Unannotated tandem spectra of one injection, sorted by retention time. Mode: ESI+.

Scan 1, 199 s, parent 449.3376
m/z: 59.0630, 367.2796, 389.2535, 391.1585, 393.0702, 408.1920, 414.3285, 449.3366
relative abundance: 53, 2, 5, 2, 3, 1, 6, 100

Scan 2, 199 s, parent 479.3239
m/z: 59.0631, 70.0706, 88.0791, 88.1133, 89.0763, 89.0916, 89.1164, 413.2600, 419.0826, 479.3228
relative abundance: 34, 1, 10, 40, 1, 1, 10, 2, 1, 100

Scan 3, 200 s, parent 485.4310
m/z: 100.1116, 260.9860, 324.2206, 326.2805, 326.2987, 365.2241, 397.2014, 444.2468, 450.4132, 485.4291
relative abundance: 68, 13, 22, 64, 11, 30, 12, 17, 18, 100

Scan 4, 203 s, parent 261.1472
m/z: 98.9768, 99.9809, 140.0057, 141.0052, 141.0406, 158.9970, 159.0299, 159.9985, 160.0358, 201.0630
relative abundance: 100, 23, 21, 14, 14, 25, 25, 15, 37, 36

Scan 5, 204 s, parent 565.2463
m/z: 215.1462, 223.0461, 223.0559, 279.1139, 335.1706, 453.1056, 505.1803, 509.1603, 509.1874, 565.2470
relative abundance: 6, 6, 6, 12, 5, 10, 4, 8, 29, 100

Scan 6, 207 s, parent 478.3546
m/z: 88.0768, 88.1135, 450.2061, 460.1791, 478.3520
relative abundance: 20, 100, 3, 2, 23

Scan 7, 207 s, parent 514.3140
m/z: 100.1133, 119.0859, 123.1104, 317.3174, 335.3352, 413.2754, 415.2123, 417.3745, 497.3181, 514.3178
relative abundance: 11, 5, 2, 2, 8, 2, 13, 4, 3, 100

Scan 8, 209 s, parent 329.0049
m/z: 80.9751, 98.9848, 174.9920, 176.9908, 181.0531, 250.9964, 252.9972, 312.1625, 312.2213, 329.0051
relative abundance: 5, 100, 56, 28, 4, 23, 39, 6, 5, 78

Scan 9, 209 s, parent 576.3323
m/z: 119.0856, 133.0648, 243.0986, 263.1261, 307.1218, 397.1977, 411.1778, 531.2721, 559.4606, 576.3308
relative abundance: 20, 7, 5, 5, 5, 15, 7, 89, 9, 100

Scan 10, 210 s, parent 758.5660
m/z: 88.1136, 184.0736, 758.5675
relative abundance: 1, 16, 100

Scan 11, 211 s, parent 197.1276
m/z: 112.0802, 113.0355, 113.9500, 141.0841, 155.0490, 155.0834, 155.1165, 155.1254, 155.9763, 197.1261
relative abundance: 9, 54, 27, 11, 26, 56, 11, 11, 41, 100

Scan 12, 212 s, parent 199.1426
m/z: 98.9626, 98.9746, 115.0531, 140.0049, 157.0948, 157.1042, 157.1272, 157.9730, 158.0101, 199.1427
relative abundance: 17, 15, 19, 11, 10, 14, 14, 37, 11, 100

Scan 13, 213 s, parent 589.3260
m/z: 59.0632, 526.3999, 529.2193, 529.3979, 589.3249
relative abundance: 10, 2, 6, 6, 100

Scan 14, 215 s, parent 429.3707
m/z: 59.0637, 88.1147, 100.1136, 137.0941, 165.0901, 205.1252, 309.0479, 383.3271, 394.3711, 429.3679
relative abundance: 4, 9, 4, 8, 100, 10, 6, 11, 8, 82

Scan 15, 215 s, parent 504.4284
m/z: 59.0632, 88.1124, 164.0850, 165.0891, 353.2063, 421.2048, 428.3641, 446.3734, 487.2944, 504.4335
relative abundance: 4, 3, 3, 6, 3, 4, 100, 46, 5, 28

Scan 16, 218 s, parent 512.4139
m/z: 89.0608, 100.1132, 133.0860, 177.1053, 327.1775, 327.2018, 351.2630, 452.3491, 495.3841, 512.4113
relative abundance: 4, 8, 10, 4, 5, 39, 4, 14, 13, 100

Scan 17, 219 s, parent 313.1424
m/z: 91.0555, 100.1134, 121.0295, 149.0226, 205.0857, 227.1485, 239.0707, 257.2633, 313.1424
relative abundance: 61, 3, 4, 100, 29, 4, 6, 4, 49

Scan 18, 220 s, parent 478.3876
m/z: 88.0762, 88.1128, 478.3848
relative abundance: 17, 100, 83

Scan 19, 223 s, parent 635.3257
m/z: 163.1171, 223.0552, 279.1082, 361.0897, 417.1733, 467.1458, 523.2028, 575.1448, 579.2610, 635.3236
relative abundance: 2, 2, 3, 3, 4, 6, 18, 2, 23, 100

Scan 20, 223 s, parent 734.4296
m/z: 100.1156, 184.0708, 327.0788, 579.2579, 616.1703, 635.3205, 674.2112, 674.2383, 717.4508, 734.4257
relative abundance: 3, 1, 3, 3, 27, 14, 2, 6, 2, 100

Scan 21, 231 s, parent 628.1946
m/z: 223.0639, 266.9997, 281.0499, 341.0164, 355.0692, 371.1000, 429.0885, 445.1184, 611.1622, 628.1899
relative abundance: 24, 16, 20, 16, 83, 100, 15, 27, 7, 68

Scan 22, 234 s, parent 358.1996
m/z: 88.1136, 91.0560, 100.1119, 152.0622, 229.0428, 256.9637, 313.1437, 313.3327, 341.0927, 358.2012
relative abundance: 2, 3, 2, 4, 4, 19, 4, 2, 100, 16

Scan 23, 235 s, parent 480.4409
m/z: 88.0768, 88.1129, 89.0794, 89.1160, 90.1197, 177.0903, 223.0581, 445.3671, 463.3617, 463.3938
relative abundance: 22, 100, 8, 41, 6, 8, 8, 27, 6, 10

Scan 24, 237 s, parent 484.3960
m/z: 59.0637, 100.1138, 363.0303, 364.2603, 383.2378, 421.4160, 431.3775, 443.3360, 449.3998, 484.3988
relative abundance: 2, 3, 3, 3, 2, 1, 3, 6, 1, 100

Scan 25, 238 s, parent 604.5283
m/z: 88.0766, 325.2099, 413.2720
relative abundance: 23, 89, 100

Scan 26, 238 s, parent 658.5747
m/z: 100.1126, 317.1756, 318.1819, 597.3984, 597.4216, 598.3145, 598.4203, 605.4597, 641.4874, 658.5726
relative abundance: 42, 7, 4, 3, 6, 5, 77, 3, 4, 100

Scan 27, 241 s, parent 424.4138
m/z: 89.0622, 100.1119, 133.0874, 208.1665, 239.1495, 308.2671, 325.2849, 407.3328, 407.3693, 424.4124
relative abundance: 8, 66, 13, 19, 79, 15, 100, 44, 9, 57

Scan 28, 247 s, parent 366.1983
m/z: 88.0755, 88.1151, 100.1090, 201.0463, 223.0999, 236.9395, 279.0944, 282.1757, 349.2884, 366.1991
relative abundance: 9, 33, 9, 20, 22, 8, 100, 21, 12, 41

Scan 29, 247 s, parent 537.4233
m/z: 59.0633, 100.1114, 281.0520, 417.2819, 433.2933, 450.2324, 477.3357, 478.3267, 537.4244
relative abundance: 14, 2, 4, 3, 4, 2, 8, 2, 100

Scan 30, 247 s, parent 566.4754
m/z: 88.1131, 161.1342, 307.2352, 369.3503, 435.3842, 461.3627, 479.3699, 548.3707, 549.4266, 566.4706
relative abundance: 24, 3, 2, 100, 2, 2, 28, 2, 2, 79

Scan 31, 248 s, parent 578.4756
m/z: 100.1130, 279.2288, 280.2328, 419.3504, 449.3646, 461.3662, 479.3748, 525.4777, 543.4761, 561.4857
relative abundance: 6, 5, 6, 8, 5, 11, 63, 8, 26, 100

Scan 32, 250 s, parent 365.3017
m/z: 59.0616, 84.0810, 136.0449, 222.1223, 264.1670, 281.1939, 282.1379, 323.2050, 330.2520, 365.2978
relative abundance: 3, 3, 3, 5, 5, 4, 6, 7, 4, 100

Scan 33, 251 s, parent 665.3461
m/z: 119.0841, 133.0647, 235.1451, 237.1634, 279.1226, 307.1099, 411.1805, 429.1972, 441.1794, 665.3433
relative abundance: 11, 12, 6, 21, 6, 5, 10, 5, 4, 100

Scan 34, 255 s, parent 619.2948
m/z: 117.0091, 361.1534, 373.1503, 493.2618, 507.1676, 533.2114, 563.2151, 563.2369, 589.2768, 619.2937
relative abundance: 1, 2, 1, 1, 1, 2, 1, 4, 14, 100

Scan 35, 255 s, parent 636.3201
m/z: 589.2853, 619.2905, 636.3184
relative abundance: 11, 100, 12

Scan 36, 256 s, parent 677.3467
m/z: 59.0631, 100.1114, 616.1755, 617.1774, 617.4202, 619.3863, 677.3431
relative abundance: 4, 3, 7, 100, 5, 3, 43

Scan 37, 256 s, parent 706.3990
m/z: 88.1137, 184.0740, 281.1631, 414.2914, 414.3129, 415.2956, 621.4252, 646.1779, 689.4611, 706.3923
relative abundance: 17, 6, 3, 4, 2, 4, 12, 7, 7, 100

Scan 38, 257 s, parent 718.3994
m/z: 100.1139, 184.0727, 185.0803, 464.3250, 464.3364, 602.4119, 617.1840, 700.4900, 701.5634, 718.3977
relative abundance: 13, 20, 5, 5, 3, 5, 10, 6, 5, 100

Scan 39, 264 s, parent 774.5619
m/z: 184.0727, 756.5509, 774.5573
relative abundance: 22, 88, 100

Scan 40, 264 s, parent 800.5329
m/z: 59.0622, 184.0723, 391.2849, 720.5327, 782.5654, 800.5440
relative abundance: 2, 10, 1, 2, 43, 100

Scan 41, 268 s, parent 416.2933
m/z: 88.0783, 88.1138, 91.0560, 162.9497, 198.1298, 219.1741, 255.2026, 356.2520, 399.2406, 416.2960
relative abundance: 9, 29, 5, 5, 17, 100, 9, 12, 13, 79

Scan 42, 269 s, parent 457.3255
m/z: 59.0649, 88.1136, 137.1507, 173.0440, 337.2102, 397.2958, 429.3383, 440.2577
relative abundance: 7, 3, 7, 31, 7, 100, 8, 6

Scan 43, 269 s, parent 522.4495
m/z: 88.1138, 88.1180, 132.1370, 184.0740, 291.2335, 416.2798, 416.2979, 419.3737, 435.3459, 522.4537
relative abundance: 21, 19, 21, 31, 12, 27, 18, 14, 47, 100

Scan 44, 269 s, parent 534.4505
m/z: 100.1127, 361.2698, 397.0486, 433.1522, 435.3432, 435.3590, 439.1242, 474.3185, 499.2176, 534.4512
relative abundance: 34, 21, 21, 39, 47, 12, 28, 16, 16, 100

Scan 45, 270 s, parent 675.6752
m/z: 184.0735, 185.0764, 186.0770, 303.3059, 321.3165, 338.3416, 657.5250, 675.6789
relative abundance: 56, 17, 9, 4, 10, 100, 3, 40

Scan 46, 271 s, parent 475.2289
m/z: 147.0203, 148.0229, 165.0312, 335.1797, 362.1026, 363.1016, 417.1613, 418.1606, 419.1626, 475.2252
relative abundance: 8, 4, 3, 3, 3, 6, 9, 32, 100, 65

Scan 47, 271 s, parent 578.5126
m/z: 279.2295, 477.3937, 481.0880, 491.3979, 522.1100, 525.4594, 534.4606, 543.4744, 561.4826, 578.5101
relative abundance: 5, 5, 6, 4, 5, 9, 4, 31, 100, 60

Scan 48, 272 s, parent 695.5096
m/z: 59.0646, 74.0974, 490.4504, 512.4435, 579.5289, 580.5341, 621.3002, 636.4315, 695.5059
relative abundance: 1, 2, 1, 17, 1, 20, 1, 23, 100

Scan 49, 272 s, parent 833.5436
m/z: 163.1133, 219.1740, 335.1796, 417.1573, 486.2267, 498.2213, 592.2596, 648.3256, 704.3840, 833.5385
relative abundance: 2, 5, 2, 100, 4, 3, 15, 8, 6, 80

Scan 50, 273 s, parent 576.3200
m/z: 88.1135, 315.0172, 463.0488, 479.0822, 503.3080, 520.1034, 541.4655, 559.3524, 559.4691, 576.3182
relative abundance: 14, 8, 26, 100, 9, 90, 9, 13, 38, 75

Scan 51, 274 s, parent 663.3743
m/z: 59.0603, 59.0654, 59.0773, 495.2670, 603.4254, 605.3195, 663.3643
relative abundance: 2, 2, 1, 6, 2, 17, 100

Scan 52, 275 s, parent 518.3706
m/z: 83.0870, 100.1127, 102.0928, 305.1221, 305.1326, 361.1896, 417.1583, 417.2524, 419.3089, 473.3176
relative abundance: 9, 100, 3, 2, 7, 31, 16, 31, 7, 52

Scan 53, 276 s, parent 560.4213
m/z: 88.0755, 88.1140, 361.1964, 417.1699, 417.2583, 455.2691, 473.3102, 473.3300, 558.5974, 560.4191
relative abundance: 1, 18, 2, 1, 1, 1, 5, 5, 1, 100

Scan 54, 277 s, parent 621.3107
m/z: 223.0505, 271.2047, 279.1133, 335.1758, 397.0581, 433.1515, 453.1196, 509.1812, 565.2436, 621.3050
relative abundance: 13, 13, 15, 18, 6, 6, 22, 56, 43, 100

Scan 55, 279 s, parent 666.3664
m/z: 335.1763, 433.1536, 453.1222, 509.1844, 565.2455, 621.3090, 666.3662
relative abundance: 3, 3, 3, 14, 10, 100, 76

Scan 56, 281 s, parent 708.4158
m/z: 88.0765, 88.1136, 509.1866, 565.2446, 621.3074, 706.1484
relative abundance: 6, 100, 4, 3, 37, 6

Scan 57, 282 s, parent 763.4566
m/z: 143.1179, 143.1544, 703.2987, 763.4481
relative abundance: 5, 100, 10, 44

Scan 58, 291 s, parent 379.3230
m/z: 214.9538, 236.1373, 254.1534, 258.9616, 279.0912, 280.0981, 296.1641, 319.2116, 370.2507, 379.3193
relative abundance: 21, 7, 5, 13, 8, 25, 5, 5, 5, 100

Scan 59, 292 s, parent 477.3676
m/z: 59.0627, 215.1430, 223.0500, 271.2046, 279.1136, 305.0302, 335.1755, 361.0965, 417.1566, 477.3655
relative abundance: 31, 4, 9, 6, 12, 6, 20, 13, 45, 100

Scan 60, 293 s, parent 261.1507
m/z: 98.9760, 99.9788, 140.0030, 141.0011, 158.9984, 159.0334, 160.0002, 160.0359, 177.0708, 201.0628
relative abundance: 100, 21, 30, 31, 19, 35, 15, 25, 13, 15

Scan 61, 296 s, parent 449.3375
m/z: 59.0636, 306.2359, 350.3336, 366.1968, 366.2130, 416.3606, 431.3942, 449.3404
relative abundance: 60, 1, 4, 3, 2, 2, 3, 100

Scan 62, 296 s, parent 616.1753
m/z: 498.1470, 557.1705, 616.1785
relative abundance: 3, 15, 100

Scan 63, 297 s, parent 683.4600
m/z: 59.0639, 510.1898, 545.2837, 566.2466, 567.2664, 610.2786, 622.3217, 623.3143, 623.4308, 683.4613
relative abundance: 9, 3, 8, 4, 7, 6, 6, 40, 18, 100

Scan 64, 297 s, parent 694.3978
m/z: 74.0983, 253.2549, 407.2479, 579.5330, 621.3099, 694.3991
relative abundance: 10, 1, 1, 52, 1, 100

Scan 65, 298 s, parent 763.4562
m/z: 143.1161, 143.1539, 184.0703, 616.1768, 703.2596, 703.4248, 746.5177, 763.4603
relative abundance: 6, 100, 3, 32, 3, 3, 4, 64

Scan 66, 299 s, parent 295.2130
m/z: 124.0470, 127.0840, 167.0801, 196.1076, 199.0286, 204.1055, 212.1419, 235.1714, 253.1667, 278.1783
relative abundance: 12, 18, 14, 15, 15, 15, 16, 17, 100, 18

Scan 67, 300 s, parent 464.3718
m/z: 74.0970, 149.0168, 163.0726, 275.1593, 343.0102, 381.2215, 417.3300, 419.3262, 447.1164, 464.3677
relative abundance: 50, 3, 2, 5, 4, 1, 3, 4, 4, 100

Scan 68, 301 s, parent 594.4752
m/z: 100.1120, 119.0882, 123.1194, 177.0884, 415.3371, 457.0145, 477.3908, 487.0297, 577.3904, 594.4673
relative abundance: 30, 4, 6, 7, 5, 6, 9, 9, 6, 100

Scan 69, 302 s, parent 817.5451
m/z: 163.1100, 219.1727, 470.2268, 576.2697, 632.3315, 688.3912, 713.4876, 744.4580, 800.5165, 817.5461
relative abundance: 4, 9, 4, 14, 22, 50, 6, 14, 4, 100

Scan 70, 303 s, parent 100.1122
m/z: 53.0415, 55.0579, 83.0879, 100.1146
relative abundance: 4, 100, 82, 75

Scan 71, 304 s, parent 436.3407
m/z: 113.1292, 149.0227, 167.0329, 279.1600, 391.2852, 406.2203, 406.2293, 419.1687, 419.1953, 436.3424
relative abundance: 7, 62, 15, 13, 78, 5, 11, 11, 5, 100

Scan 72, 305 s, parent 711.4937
m/z: 59.0641, 88.1139, 100.1144, 184.0700, 184.0863, 279.0823, 514.4594, 528.4645, 638.4493, 697.5193
relative abundance: 14, 13, 8, 14, 3, 4, 86, 23, 84, 100

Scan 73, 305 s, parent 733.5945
m/z: 184.0733, 675.5421, 733.5941
relative abundance: 29, 100, 17

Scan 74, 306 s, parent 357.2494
m/z: 86.0998, 88.1145, 118.9208, 162.9465, 222.0167, 236.2372, 264.2678, 296.9502, 348.2442, 357.2480
relative abundance: 3, 3, 8, 20, 7, 13, 5, 4, 34, 100

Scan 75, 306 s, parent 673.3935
m/z: 59.0606, 119.0878, 184.0700
relative abundance: 7, 47, 100

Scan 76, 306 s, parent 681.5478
m/z: 59.0627, 468.4746, 474.4596, 492.4777, 498.4855, 509.1778, 565.2448, 621.3079, 622.4772, 681.5481
relative abundance: 1, 2, 2, 2, 14, 1, 1, 9, 26, 100

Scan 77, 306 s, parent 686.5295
m/z: 184.0724, 474.4650, 492.4692, 514.4580, 638.4526, 645.3052, 675.5424, 675.6100, 684.3694, 686.5240
relative abundance: 43, 4, 3, 24, 45, 3, 100, 4, 2, 47

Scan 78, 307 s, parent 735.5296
m/z: 184.0728, 514.4713, 617.1772, 638.4416, 676.4590, 676.5400, 677.5461, 697.5287, 705.5089, 735.5217
relative abundance: 20, 6, 7, 6, 5, 11, 100, 13, 8, 43

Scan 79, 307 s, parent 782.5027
m/z: 184.0732, 514.4593, 599.4694, 599.4978, 617.4082, 638.4492, 697.5234, 699.5114, 764.5421, 764.5721
relative abundance: 23, 9, 4, 3, 6, 28, 100, 3, 5, 3

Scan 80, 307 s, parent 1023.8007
m/z: 184.0732, 519.5037, 638.4488, 675.5192, 675.5429, 697.4938, 697.5330, 983.6008, 1023.8152
relative abundance: 13, 36, 58, 11, 91, 17, 100, 18, 64

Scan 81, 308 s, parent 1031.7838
m/z: 104.1071, 429.3991, 584.2563, 623.3372, 694.5200, 697.4952, 697.5220, 698.5150, 698.5405, 1031.7882
relative abundance: 1, 1, 2, 2, 11, 1, 8, 1, 4, 100

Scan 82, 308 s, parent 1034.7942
m/z: 514.4510, 638.4387, 697.4790, 697.5208, 698.5150, 698.5355, 721.4417, 1034.7856
relative abundance: 5, 24, 2, 100, 4, 6, 5, 39

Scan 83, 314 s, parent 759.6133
m/z: 184.0734, 701.5593, 759.6030
relative abundance: 26, 100, 23

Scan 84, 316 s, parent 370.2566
m/z: 100.1149, 118.9191, 162.9461, 184.0726, 222.0160, 262.2524, 325.2932, 355.2528, 361.2546, 370.2570
relative abundance: 3, 2, 23, 5, 7, 14, 3, 4, 25, 100

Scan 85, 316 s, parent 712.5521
m/z: 59.0626, 184.0738, 500.4872, 518.4985, 540.4761, 664.4680, 701.5590
relative abundance: 3, 36, 4, 4, 23, 27, 100

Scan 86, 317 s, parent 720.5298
m/z: 621.3464, 720.5305
relative abundance: 100, 19

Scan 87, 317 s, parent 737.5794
m/z: 100.1148, 184.0734, 621.3260, 622.3635, 638.3461, 678.5070, 679.5103, 697.5206, 702.5807, 737.5771
relative abundance: 2, 26, 4, 2, 5, 3, 37, 2, 3, 100

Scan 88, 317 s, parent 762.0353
m/z: 184.0721, 540.4711, 664.4659, 702.4860, 702.5609, 703.5659, 723.5391, 724.5388, 732.0264, 762.0366
relative abundance: 14, 18, 22, 10, 11, 43, 55, 22, 39, 100

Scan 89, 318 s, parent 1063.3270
m/z: 184.0727, 540.4783, 664.4890, 665.4772, 701.5620, 702.5613, 723.5343, 724.5433, 725.5529, 1063.3219
relative abundance: 11, 7, 5, 5, 42, 28, 48, 22, 7, 100

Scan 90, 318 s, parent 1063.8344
m/z: 184.0703, 540.4727, 701.5580, 702.5590, 702.5879, 703.5931, 723.5374, 724.5432, 725.5570, 1063.8242
relative abundance: 8, 10, 36, 45, 9, 5, 51, 38, 16, 100

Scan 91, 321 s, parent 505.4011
m/z: 59.0636, 74.0947, 115.0906, 165.0911, 422.2543, 427.3640, 445.3612, 463.3679, 470.3697, 505.3989
relative abundance: 42, 2, 3, 2, 2, 1, 4, 1, 10, 100

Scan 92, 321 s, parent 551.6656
m/z: 59.0634, 88.1080, 88.1173, 100.1141, 239.1513, 240.1473, 452.3794, 469.3159, 469.3645, 551.6636
relative abundance: 21, 1, 1, 2, 1, 1, 4, 1, 6, 100

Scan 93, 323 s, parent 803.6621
m/z: 184.0727, 185.0790, 413.2615, 704.5179, 743.4553, 744.4566, 745.5938, 785.5710, 785.6400, 803.6624
relative abundance: 22, 1, 5, 1, 1, 3, 1, 1, 1, 100

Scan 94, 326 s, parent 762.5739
m/z: 184.0733, 689.5577, 704.5201, 704.5837, 745.5408, 762.5839
relative abundance: 20, 3, 100, 2, 3, 79

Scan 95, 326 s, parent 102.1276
m/z: 57.0737, 58.0683, 60.0477, 60.0846, 72.0843, 74.1001, 84.0844, 102.1294
relative abundance: 2, 9, 52, 22, 2, 6, 1, 100

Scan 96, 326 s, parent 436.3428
m/z: 71.0884, 113.1356, 149.0227, 167.0355, 261.1511, 279.1604, 391.2806, 406.7512, 419.3154, 436.3378
relative abundance: 6, 4, 74, 11, 6, 8, 64, 5, 16, 100

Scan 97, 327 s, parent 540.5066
m/z: 59.0653, 88.1143, 264.2682, 523.4168, 540.5096
relative abundance: 16, 2, 4, 11, 100

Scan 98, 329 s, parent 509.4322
m/z: 59.0629, 100.1135, 165.0939, 451.3610, 451.3840, 509.4297
relative abundance: 35, 5, 7, 10, 11, 100

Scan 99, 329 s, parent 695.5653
m/z: 413.2539, 482.4910, 488.4844, 506.4982, 512.5049, 580.5338, 636.4885, 678.4962, 695.5657
relative abundance: 1, 1, 1, 1, 12, 23, 26, 1, 100

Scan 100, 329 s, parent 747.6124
m/z: 184.0727, 689.5583, 747.6017
relative abundance: 33, 100, 55

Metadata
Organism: Homo sapiens
Study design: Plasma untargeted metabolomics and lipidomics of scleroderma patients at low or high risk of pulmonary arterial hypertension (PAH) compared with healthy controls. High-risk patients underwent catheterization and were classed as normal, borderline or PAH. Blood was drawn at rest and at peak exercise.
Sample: treatment: rest; clinical group: healthy control; method: reversed-phase LC-MS, positive mode, QTOF; material: plasma
Dataset: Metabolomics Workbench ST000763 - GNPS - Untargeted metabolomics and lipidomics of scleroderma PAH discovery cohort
